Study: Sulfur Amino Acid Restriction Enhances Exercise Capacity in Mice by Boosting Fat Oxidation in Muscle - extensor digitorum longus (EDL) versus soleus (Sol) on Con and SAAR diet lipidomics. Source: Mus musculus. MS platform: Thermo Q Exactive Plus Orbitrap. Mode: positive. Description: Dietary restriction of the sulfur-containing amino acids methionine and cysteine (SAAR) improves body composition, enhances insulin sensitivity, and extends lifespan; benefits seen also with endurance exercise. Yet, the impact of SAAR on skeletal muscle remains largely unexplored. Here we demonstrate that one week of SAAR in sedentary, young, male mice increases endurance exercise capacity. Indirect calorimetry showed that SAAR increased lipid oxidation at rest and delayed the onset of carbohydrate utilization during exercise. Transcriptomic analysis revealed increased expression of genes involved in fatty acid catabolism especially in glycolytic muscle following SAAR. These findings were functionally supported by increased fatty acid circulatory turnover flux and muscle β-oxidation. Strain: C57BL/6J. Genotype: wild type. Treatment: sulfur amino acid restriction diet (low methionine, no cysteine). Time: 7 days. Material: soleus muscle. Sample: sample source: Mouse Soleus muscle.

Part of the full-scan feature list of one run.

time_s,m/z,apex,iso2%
762,624.592,4.6e5,-
762,488.394,4.4e5,-
762,412.341,4.2e5,-
764,411.361,2.3e6,-
764,431.351,9.2e5,-
764,395.387,8.9e5,-
764,492.404,4.1e5,-
764,518.456,3.1e5,-
765,749.531,2.8e6,11
765,522.596,1.7e6,9
765,771.513,1.6e6,11
765,780.530,9.9e5,-
765,478.388,9.0e5,-
765,433.330,6.6e5,-
765,790.536,6.3e5,-
765,793.495,3.2e5,-
767,681.427,2.5e6,9
767,746.676,2.0e6,-
767,768.531,1.4e6,-
767,866.589,1.1e6,13
767,671.608,7.2e5,-
767,726.484,5.8e5,-
767,754.517,5.7e5,-
767,768.754,5.5e5,-
767,561.560,5.1e5,-
767,777.496,4.1e5,-
767,739.480,3.6e5,34
767,798.542,3.5e5,-
767,703.409,3.2e5,-
767,763.480,3.1e5,-
768,692.522,1.4e6,-
768,374.304,1.0e6,-
768,447.419,3.2e5,-
770,774.707,1.5e6,-
770,642.529,5.5e5,-
770,933.545,5.2e5,-
770,742.479,4.6e5,-
770,413.362,3.9e5,-
770,790.702,3.8e5,-
770,674.287,3.7e5,-
